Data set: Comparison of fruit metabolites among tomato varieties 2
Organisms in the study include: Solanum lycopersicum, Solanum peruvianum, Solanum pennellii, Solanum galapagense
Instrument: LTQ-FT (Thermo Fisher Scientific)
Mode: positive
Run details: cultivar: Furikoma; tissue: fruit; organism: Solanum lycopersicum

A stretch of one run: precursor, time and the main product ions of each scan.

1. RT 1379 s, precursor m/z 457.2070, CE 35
[149.193, 36];[151.139, 110];[165.086, 81];[191.173, 31];[209.161, 999];[421.146, 54];[439.032, 56].

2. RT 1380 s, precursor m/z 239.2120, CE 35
[113.063, 53];[121.995, 61];[133.169, 999];[140.951, 86];[143.064, 63];[166.155, 74];[169.060, 36];[172.986, 130];[195.214, 99];[198.231, 76];[199.114, 63];[204.077, 63];[205.069, 47];[209.193, 124];[211.103, 200];[221.232, 869];[222.101, 144];[223.102, 89].

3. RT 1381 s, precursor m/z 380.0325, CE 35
[311.967, 999].

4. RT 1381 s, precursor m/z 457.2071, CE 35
[151.124, 133];[165.202, 105];[191.183, 24];[193.196, 37];[209.168, 999];[421.146, 41];[439.180, 42].

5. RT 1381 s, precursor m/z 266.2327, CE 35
[137.971, 36];[166.044, 124];[167.060, 46];[174.057, 53];[175.088, 21];[195.152, 45];[202.099, 432];[223.076, 50];[238.052, 999];[249.120, 64];[251.061, 22].

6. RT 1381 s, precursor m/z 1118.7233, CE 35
[681.280, 999];[1012.748, 723];[1089.987, 475].

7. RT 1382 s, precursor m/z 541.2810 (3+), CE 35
[491.308, 124];[497.925, 45];[509.813, 115];[525.611, 50];[582.719, 20];[626.268, 20];[679.825, 23];[680.460, 28];[736.545, 999];[737.395, 39].

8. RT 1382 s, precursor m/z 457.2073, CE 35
[149.141, 31];[165.148, 103];[193.167, 47];[209.151, 999];[421.123, 47];[439.070, 38].

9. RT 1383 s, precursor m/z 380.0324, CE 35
[311.955, 999].

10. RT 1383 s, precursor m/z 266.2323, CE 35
[137.967, 45];[166.121, 100];[167.140, 76];[174.013, 166];[195.056, 52];[202.014, 618];[203.102, 20];[222.892, 62];[225.016, 28];[238.040, 999];[239.019, 40];[248.207, 63];[249.236, 39].

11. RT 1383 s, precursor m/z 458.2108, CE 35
[151.135, 138];[152.124, 92];[193.240, 28];[194.210, 43];[209.141, 591];[210.150, 999];[396.104, 26];[422.208, 80];[440.091, 49].

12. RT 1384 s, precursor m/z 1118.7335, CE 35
[666.227, 652];[826.999, 570];[956.549, 999];[1086.071, 358].

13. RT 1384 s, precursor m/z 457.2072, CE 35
[149.171, 35];[193.154, 41];[209.104, 999];[421.154, 44];[439.206, 22].

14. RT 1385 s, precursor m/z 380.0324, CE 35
[311.951, 999].

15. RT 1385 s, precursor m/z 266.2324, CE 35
[166.100, 88];[167.062, 38];[174.048, 87];[194.993, 34];[201.983, 508];[202.952, 83];[230.259, 32];[237.997, 999];[248.289, 40];[251.238, 31].

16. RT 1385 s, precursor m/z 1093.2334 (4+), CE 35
[991.938, 32];[1031.812, 153];[1036.356, 42];[1046.775, 36];[1049.073, 61];[1050.796, 56];[1052.614, 33];[1053.253, 161];[1055.740, 149];[1057.502, 253];[1059.754, 233];[1060.357, 175];[1064.507, 360];[1218.345, 35];[1290.935, 39];[1296.182, 35];[1304.304, 42];[1316.011, 42];[1336.166, 41];[1338.098, 52];[1341.601, 41];[1343.600, 68];[1358.634, 64];[1360.464, 56];[1364.542, 34];[1366.254, 58];[1369.389, 70];[1374.923, 93];[1375.563, 160];[1380.067, 62];[1381.251, 503];[1385.925, 39];[1409.589, 68];[1412.952, 178];[1418.886, 999];[1419.912, 36].

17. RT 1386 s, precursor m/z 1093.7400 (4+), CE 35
[1023.768, 34];[1027.811, 31];[1029.803, 39];[1031.955, 38];[1032.824, 32];[1036.459, 37];[1049.032, 87];[1051.760, 64];[1053.669, 64];[1056.006, 160];[1057.775, 206];[1060.129, 174];[1060.735, 161];[1064.787, 211];[1310.420, 38];[1316.981, 47];[1329.727, 31];[1332.445, 39];[1336.973, 58];[1342.493, 33];[1347.515, 60];[1348.438, 31];[1360.817, 35];[1364.683, 42];[1370.289, 90];[1372.482, 33];[1375.774, 166];[1381.380, 266];[1382.090, 240];[1400.804, 39];[1401.486, 45];[1407.466, 50];[1409.720, 34];[1413.562, 248];[1418.826, 106];[1419.432, 999].

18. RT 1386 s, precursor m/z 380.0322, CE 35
[311.916, 999].

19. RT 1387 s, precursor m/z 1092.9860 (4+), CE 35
[996.424, 45];[1023.719, 56];[1027.339, 33];[1027.978, 30];[1031.635, 74];[1032.728, 77];[1045.995, 48];[1051.858, 66];[1052.917, 120];[1053.664, 31];[1055.850, 110];[1057.507, 117];[1060.066, 298];[1063.690, 34];[1064.562, 341];[1303.645, 32];[1329.130, 33];[1332.300, 31];[1343.187, 76];[1356.567, 44];[1358.355, 80];[1360.684, 29];[1362.414, 57];[1363.839, 101];[1368.882, 32];[1369.846, 92];[1370.641, 32];[1371.903, 58];[1375.297, 170];[1376.183, 37];[1381.276, 367];[1385.888, 87];[1407.811, 72];[1409.558, 69];[1413.025, 311];[1418.882, 999].

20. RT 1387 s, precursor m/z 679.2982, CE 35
[315.172, 26];[371.215, 28];[401.253, 39];[464.169, 178];[490.121, 126];[508.045, 72];[522.234, 893];[526.173, 34];[587.240, 23];[603.206, 48];[611.214, 79];[619.190, 28];[629.179, 154];[643.209, 492];[647.176, 999];[661.116, 107].

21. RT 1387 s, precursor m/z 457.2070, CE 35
[165.187, 104];[191.079, 24];[193.232, 30];[209.187, 999];[421.140, 53];[439.167, 40].

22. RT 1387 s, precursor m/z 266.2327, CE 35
[165.995, 98];[167.070, 59];[174.043, 83];[195.007, 31];[202.046, 572];[203.065, 30];[222.065, 64];[222.874, 60];[225.006, 28];[237.957, 999];[239.019, 33];[247.844, 59];[249.111, 229];[250.979, 45].

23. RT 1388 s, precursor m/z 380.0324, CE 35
[311.951, 999].

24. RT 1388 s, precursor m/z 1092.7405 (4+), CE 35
[1003.893, 34];[1027.755, 51];[1029.401, 35];[1036.496, 69];[1048.780, 48];[1051.125, 75];[1053.201, 210];[1055.511, 71];[1056.218, 128];[1057.497, 33];[1060.348, 272];[1064.667, 336];[1291.061, 37];[1313.386, 44];[1329.749, 37];[1338.194, 48];[1343.557, 48];[1347.594, 55];[1353.153, 41];[1358.449, 41];[1359.304, 67];[1360.565, 51];[1362.510, 43];[1364.994, 89];[1369.773, 88];[1375.006, 60];[1375.848, 130];[1381.336, 377];[1382.059, 103];[1385.783, 40];[1401.089, 33];[1407.463, 51];[1409.826, 58];[1413.399, 281];[1418.457, 102];[1419.197, 999].

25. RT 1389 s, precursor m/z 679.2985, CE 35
[315.198, 23];[371.264, 33];[373.145, 23];[401.223, 40];[464.321, 162];[490.242, 169];[508.128, 85];[514.172, 25];[522.225, 939];[526.134, 23];[603.207, 40];[611.167, 101];[619.152, 32];[629.242, 177];[643.112, 565];[647.199, 999];[661.127, 110].

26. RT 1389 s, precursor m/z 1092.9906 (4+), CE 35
[1024.603, 53];[1027.464, 93];[1028.802, 39];[1031.936, 77];[1036.340, 57];[1047.117, 48];[1048.602, 86];[1051.308, 105];[1053.062, 173];[1055.796, 224];[1056.791, 61];[1057.449, 137];[1060.007, 260];[1064.225, 252];[1259.982, 34];[1302.534, 35];[1352.746, 56];[1358.067, 74];[1358.907, 52];[1362.092, 90];[1363.995, 40];[1366.425, 44];[1368.579, 39];[1369.488, 109];[1374.692, 69];[1375.350, 119];[1381.079, 397];[1396.889, 34];[1401.325, 39];[1403.834, 58];[1406.892, 99];[1412.982, 168];[1413.939, 36];[1418.762, 999];[1419.454, 76];[1788.811, 34].

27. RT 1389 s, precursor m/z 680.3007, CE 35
[371.201, 20];[401.247, 23];[402.225, 28];[464.113, 58];[465.347, 141];[490.189, 31];[491.259, 169];[508.224, 27];[509.045, 82];[522.132, 223];[523.215, 826];[527.103, 29];[588.217, 24];[604.164, 48];[612.192, 97];[620.142, 36];[630.164, 197];[644.136, 608];[647.479, 88];[648.185, 999];[662.137, 122].

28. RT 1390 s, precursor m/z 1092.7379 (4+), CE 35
[981.768, 31];[1012.424, 32];[1032.046, 67];[1036.136, 35];[1047.064, 32];[1051.339, 67];[1052.808, 67];[1053.507, 68];[1055.659, 185];[1057.399, 203];[1060.232, 216];[1064.583, 370];[1259.472, 49];[1284.881, 34];[1294.345, 58];[1305.015, 36];[1313.047, 35];[1320.235, 39];[1342.058, 39];[1343.624, 90];[1358.630, 32];[1362.141, 39];[1363.934, 68];[1364.588, 41];[1373.965, 34];[1374.987, 75];[1375.807, 84];[1381.313, 446];[1394.555, 46];[1400.880, 86];[1403.980, 44];[1407.328, 63];[1409.679, 40];[1412.974, 80];[1413.712, 52];[1418.879, 999].

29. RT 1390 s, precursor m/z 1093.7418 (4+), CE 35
[1032.292, 131];[1042.824, 58];[1046.652, 55];[1048.964, 104];[1051.384, 108];[1053.455, 126];[1056.084, 227];[1057.795, 238];[1060.354, 443];[1060.988, 110];[1064.810, 466];[1337.330, 86];[1338.116, 63];[1342.177, 52];[1343.170, 55];[1348.095, 177];[1357.984, 57];[1359.021, 68];[1359.757, 75];[1363.045, 70];[1364.300, 73];[1369.792, 110];[1375.589, 294];[1376.336, 119];[1381.004, 69];[1381.750, 680];[1385.574, 84];[1386.527, 133];[1401.854, 63];[1408.049, 62];[1409.816, 52];[1413.641, 347];[1414.372, 61];[1419.012, 999];[1419.641, 917];[1420.652, 64].

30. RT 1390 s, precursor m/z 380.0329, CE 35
[312.020, 999].

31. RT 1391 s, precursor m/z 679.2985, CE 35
[315.199, 23];[337.254, 24];[357.256, 21];[371.228, 29];[401.206, 52];[464.308, 205];[490.145, 166];[508.034, 98];[514.220, 26];[522.116, 896];[587.065, 22];[603.292, 49];[611.140, 87];[619.218, 51];[629.187, 154];[643.129, 525];[647.163, 999];[661.091, 121].

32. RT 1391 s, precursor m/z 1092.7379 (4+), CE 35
[1004.753, 34];[1007.660, 54];[1010.540, 37];[1026.643, 36];[1031.628, 92];[1035.909, 44];[1046.292, 36];[1051.047, 49];[1051.674, 86];[1052.818, 141];[1055.581, 92];[1057.122, 106];[1059.871, 578];[1064.101, 240];[1205.931, 46];[1253.547, 44];[1297.710, 55];[1343.304, 92];[1347.199, 54];[1349.299, 52];[1358.067, 67];[1361.640, 51];[1366.534, 95];[1375.082, 287];[1375.964, 64];[1380.899, 390];[1396.231, 59];[1401.303, 36];[1402.584, 51];[1403.569, 84];[1409.251, 67];[1412.703, 306];[1413.306, 71];[1418.514, 999];[1419.788, 34];[1982.762, 34].

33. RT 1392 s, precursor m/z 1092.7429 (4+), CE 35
[1023.232, 39];[1024.915, 51];[1027.962, 53];[1032.012, 114];[1034.696, 39];[1036.129, 56];[1046.356, 44];[1049.109, 37];[1053.224, 80];[1055.844, 148];[1057.467, 260];[1060.196, 181];[1064.523, 324];[1329.437, 42];[1332.302, 41];[1337.695, 68];[1341.874, 47];[1343.405, 71];[1352.716, 66];[1359.086, 52];[1363.213, 47];[1364.543, 105];[1366.915, 69];[1369.051, 49];[1371.556, 39];[1373.704, 51];[1375.610, 237];[1376.514, 36];[1379.705, 58];[1381.019, 252];[1381.646, 208];[1400.405, 105];[1407.478, 61];[1409.772, 63];[1413.093, 243];[1418.947, 999].

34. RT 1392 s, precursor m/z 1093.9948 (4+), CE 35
[1032.030, 91];[1047.023, 45];[1049.417, 49];[1051.920, 46];[1053.627, 122];[1056.190, 174];[1057.880, 186];[1060.513, 281];[1064.947, 357];[1259.390, 26];[1279.509, 28];[1326.810, 31];[1329.008, 27];[1331.567, 30];[1332.709, 34];[1337.096, 28];[1338.240, 57];[1342.276, 26];[1343.856, 40];[1347.762, 35];[1362.813, 34];[1363.979, 26];[1365.097, 63];[1370.018, 86];[1370.667, 36];[1375.841, 111];[1376.484, 40];[1381.366, 145];[1382.124, 313];[1404.434, 41];[1407.820, 60];[1410.477, 26];[1413.474, 189];[1414.213, 108];[1418.922, 120];[1419.586, 999].

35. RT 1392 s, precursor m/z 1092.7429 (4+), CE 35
[961.979, 42];[995.517, 44];[1000.517, 45];[1003.423, 64];[1022.840, 73];[1025.054, 51];[1045.372, 45];[1048.636, 50];[1050.324, 97];[1052.719, 95];[1055.436, 267];[1057.105, 81];[1059.871, 229];[1064.242, 390];[1230.203, 70];[1284.658, 50];[1290.591, 58];[1294.612, 44];[1303.924, 46];[1307.253, 50];[1321.668, 91];[1325.590, 55];[1337.534, 47];[1347.353, 44];[1362.059, 68];[1364.061, 95];[1369.234, 96];[1373.220, 46];[1375.085, 282];[1380.930, 521];[1400.289, 66];[1406.769, 54];[1409.477, 51];[1412.557, 305];[1418.540, 999];[1419.638, 65].

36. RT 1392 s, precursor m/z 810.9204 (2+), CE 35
[308.211, 31];[421.285, 24];[439.180, 36];[456.343, 39];[538.258, 36];[555.332, 34];[666.051, 288];[666.917, 29];[671.531, 48];[679.776, 654];[680.493, 471];[722.352, 195];[722.982, 132];[723.591, 29];[727.731, 146];[728.695, 36];[736.294, 999];[736.978, 892];[780.426, 29];[788.081, 394];[789.128, 34];[792.845, 78];[793.517, 118];[794.210, 37];[801.720, 41];[994.460, 63];[995.448, 54];[1065.459, 165];[1066.490, 81];[1164.561, 326];[1165.499, 185];[1166.449, 51];[1221.542, 144];[1222.560, 69];[1358.567, 35].

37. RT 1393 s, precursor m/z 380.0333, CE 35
[311.962, 999].

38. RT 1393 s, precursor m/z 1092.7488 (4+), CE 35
[987.589, 35];[1015.011, 42];[1023.655, 48];[1031.678, 57];[1036.157, 62];[1046.186, 39];[1048.793, 78];[1051.084, 53];[1053.272, 106];[1055.489, 104];[1056.171, 36];[1057.496, 163];[1059.781, 145];[1060.476, 126];[1064.368, 316];[1284.381, 32];[1304.135, 39];[1307.992, 36];[1317.145, 45];[1337.556, 54];[1343.567, 65];[1347.139, 59];[1362.984, 35];[1363.968, 58];[1364.632, 115];[1366.097, 41];[1370.194, 49];[1375.464, 205];[1380.805, 256];[1381.410, 160];[1385.325, 61];[1407.225, 121];[1413.115, 230];[1418.259, 73];[1418.950, 999];[1419.914, 33].

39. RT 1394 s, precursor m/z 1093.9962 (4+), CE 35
[1027.892, 56];[1032.080, 67];[1036.404, 99];[1049.109, 71];[1051.581, 50];[1053.517, 168];[1056.157, 193];[1057.101, 46];[1057.991, 194];[1060.586, 320];[1064.712, 300];[1065.416, 95];[1073.901, 39];[1291.510, 47];[1298.752, 38];[1329.461, 54];[1342.202, 43];[1344.003, 86];[1347.482, 50];[1356.940, 52];[1358.559, 44];[1364.107, 49];[1364.941, 96];[1369.729, 82];[1370.821, 38];[1372.430, 66];[1375.831, 202];[1376.582, 97];[1381.716, 616];[1382.613, 39];[1407.318, 78];[1408.171, 46];[1409.950, 43];[1413.677, 280];[1419.342, 999];[1420.023, 371].

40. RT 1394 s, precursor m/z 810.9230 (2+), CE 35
[308.246, 20];[438.940, 22];[538.288, 20];[665.999, 124];[671.434, 20];[680.050, 448];[680.891, 67];[722.599, 121];[727.587, 53];[736.541, 999];[737.473, 111];[788.031, 160];[788.933, 32];[793.223, 83];[794.081, 37];[994.493, 35];[1065.428, 61];[1066.571, 35];[1164.510, 164];[1165.519, 84];[1166.616, 24];[1221.518, 85];[1222.546, 51];[1223.540, 20].
